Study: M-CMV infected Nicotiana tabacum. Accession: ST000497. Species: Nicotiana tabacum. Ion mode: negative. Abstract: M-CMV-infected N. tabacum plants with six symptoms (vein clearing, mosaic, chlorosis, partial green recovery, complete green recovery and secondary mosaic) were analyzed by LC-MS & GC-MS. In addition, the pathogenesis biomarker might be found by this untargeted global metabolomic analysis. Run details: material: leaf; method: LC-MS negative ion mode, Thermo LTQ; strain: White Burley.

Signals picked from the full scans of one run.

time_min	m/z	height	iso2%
2.02	154.1	1.9e3	-
2.02	499.2	1.4e3	-
2.02	325.0	1.1e3	-
2.02	635.3	8.1e2	-
2.03	436.3	2.6e3	-
2.03	433.2	2.1e3	-
2.03	295.1	1.9e3	-
2.03	352.4	1.8e3	-
2.03	275.1	1.1e3	-
2.03	427.3	8.2e2	-
2.03	619.3	7.8e2	-
2.03	345.1	4.2e3	-
2.03	536.1	3.5e3	-
2.03	403.2	2.2e3	-
2.03	551.3	8.3e2	-
2.03	408.2	7.1e2	-
2.04	351.2	9.8e2	-
2.04	363.1	8.7e2	-
2.05	372.2	2.0e3	-
2.05	585.2	7.7e2	-
2.06	489.1	2.5e3	-
2.07	504.2	3.5e3	-
2.07	319.3	2.6e3	-
2.07	382.2	2.1e3	-
2.07	407.3	1.9e3	-
2.07	247.1	1.2e3	-
2.07	769.3	7.4e2	-
2.07	234.2	7.2e2	-
2.08	224.1	4.2e3	-
2.08	499.2	2.1e3	-
2.08	156.1	9.8e2	-
2.08	379.1	7.8e2	-
2.08	624.2	1.1e3	-
2.09	411.2	1.4e3	-
2.10	132.2	2.4e3	-
2.10	316.2	1.3e3	-
2.10	339.1	1.3e3	-
2.10	447.2	1.2e3	-
2.10	402.1	7.8e2	-
2.11	337.1	2.8e3	-
2.11	359.1	1.0e3	-
2.11	603.1	8.7e2	-
2.12	182.1	5.8e3	-
2.12	688.3	3.1e3	-
2.12	289.2	2.4e3	-
2.12	592.2	2.2e3	-
2.12	266.1	1.2e3	-
2.13	315.1	1.4e3	-
2.13	267.2	7.6e2	-
2.14	259.1	1.5e3	-
2.14	265.1	1.4e3	-
2.14	260.1	1.3e3	-
2.14	595.2	7.7e2	-
2.14	502.1	7.6e2	-
2.14	491.1	1.3e3	-
2.14	428.7	7.3e2	-
2.15	188.1	4.3e3	-
2.15	451.0	2.1e3	-
2.15	201.1	1.8e3	-
2.15	509.1	1.3e3	-
2.16	231.2	2.3e3	-
2.16	313.1	1.8e3	-
2.16	516.7	1.8e3	-
2.16	356.2	1.6e3	-
2.16	331.2	1.5e3	-
2.16	272.2	1.3e3	-
2.16	517.4	1.0e3	-
2.16	264.2	9.9e2	-
2.16	532.3	9.7e2	-
2.16	375.2	9.6e2	-
2.16	288.2	8.1e2	-
2.16	329.2	7.4e2	-
2.16	263.1	7.1e2	-
2.16	529.4	5.4e3	-
2.16	292.2	3.1e3	-
2.16	244.1	2.8e3	-
2.16	319.3	2.3e3	-
2.16	191.2	2.3e3	-
2.16	307.9	2.1e3	-
2.16	230.2	1.9e3	-
2.16	363.2	1.9e3	-
2.16	499.2	1.9e3	28
2.16	246.1	1.5e3	-
2.16	222.2	1.5e3	-
2.16	248.2	1.5e3	-
2.16	322.0	1.3e3	-
2.16	453.3	1.2e3	-
2.16	293.2	1.1e3	-
2.16	271.2	1.1e3	-
2.16	895.5	1.1e3	-
2.16	472.2	1.0e3	-
2.16	518.2	1.0e3	-
2.16	447.2	1.0e3	-
2.16	389.3	1.0e3	-
2.16	395.2	1.0e3	-
2.16	240.2	9.5e2	-
2.16	668.4	8.9e2	-
2.16	686.4	8.8e2	-
2.16	670.3	8.5e2	-
2.16	621.4	8.3e2	-
2.16	860.5	7.3e2	-
2.17	663.5	4.5e3	-
2.17	647.7	3.4e3	-
2.17	258.1	2.3e3	-
2.17	610.9	1.6e3	-
2.17	446.3	1.5e3	-
2.17	623.4	1.3e3	-
2.17	516.1	1.1e3	-
2.17	252.2	1.1e3	-
2.17	320.6	8.9e2	-
2.17	306.0	7.7e2	-
2.17	481.2	7.4e2	-
2.17	278.2	7.3e2	-
2.17	485.3	7.1e2	-
2.17	708.5	7.0e2	-
2.18	549.3	2.3e3	-
2.18	335.2	1.7e3	-
2.18	412.2	1.5e3	-
2.18	302.0	1.4e3	-
2.18	383.5	1.4e3	-
2.18	321.2	1.2e3	-
2.18	858.4	8.7e2	-
2.18	646.7	7.2e2	-
2.19	438.2	5.4e3	-
2.19	340.0	3.4e3	-
2.19	403.1	2.2e3	27
2.19	376.2	1.3e3	-
2.19	396.2	1.1e3	-
2.19	411.2	1.0e3	-
2.20	314.1	1.7e3	-
2.20	245.1	5.5e3	-
2.20	386.2	1.7e3	-
2.21	688.2	2.7e3	15
2.21	423.1	1.5e3	-
2.21	290.0	1.1e3	-
2.22	311.1	8.2e2	-
2.22	493.3	8.2e2	-
2.23	180.1	2.6e3	-
2.23	357.2	1.6e3	-
2.24	605.1	1.8e3	-
2.24	267.1	1.7e3	-
2.24	229.0	1.6e3	-
2.24	449.3	7.4e2	-
2.25	603.0	1.2e3	-
2.25	212.1	7.6e2	-
2.25	289.0	3.6e3	-
2.25	490.2	1.7e3	-
2.25	389.2	1.2e3	-
2.26	307.2	4.4e3	-
2.26	417.4	1.6e3	-
2.26	238.0	1.2e3	-
2.26	268.1	1.0e3	-
2.26	361.2	1.0e3	-
2.26	672.1	8.6e2	-
2.27	517.1	4.6e3	11
2.27	461.3	1.1e3	-
2.27	682.1	1.1e3	-
2.27	663.4	7.0e2	-
2.28	319.3	2.7e3	-
2.28	277.1	1.4e3	-
2.28	367.2	1.3e3	-
2.28	315.2	1.2e3	-
2.28	423.1	1.0e3	-
2.28	381.2	8.0e2	-
2.28	663.2	7.5e2	-
2.28	431.2	7.3e2	-
2.29	368.0	3.6e3	-
2.29	407.2	1.7e3	-
2.29	398.3	1.0e3	-
2.29	408.4	8.7e2	-
2.29	400.1	7.5e2	-
2.30	336.4	3.6e3	-
2.30	218.1	1.4e3	-
2.30	415.1	1.2e3	-
2.30	399.1	1.1e3	-
2.30	330.2	1.1e3	-
2.30	421.1	1.1e3	-
2.30	409.3	8.3e2	-
2.30	592.3	7.9e2	-
2.30	388.3	7.5e2	-
2.30	236.1	7.4e2	-
2.30	347.2	7.1e2	-
2.30	553.2	7.0e2	-
2.31	321.2	1.3e3	-
2.31	385.2	1.3e3	-
2.31	495.2	1.7e3	-
2.31	536.1	1.2e3	-
2.31	725.3	9.5e2	-
2.31	455.2	7.4e2	-
2.32	513.2	3.6e3	-
2.32	393.2	2.7e3	-
2.32	372.2	1.1e3	-
2.33	491.2	2.0e3	-
2.33	702.3	9.0e2	-
2.34	307.2	5.8e3	-
2.34	539.2	4.3e3	10
2.34	279.2	3.6e3	-
2.34	784.2	1.4e3	-
2.34	359.2	1.1e3	-
2.34	361.2	8.8e2	-
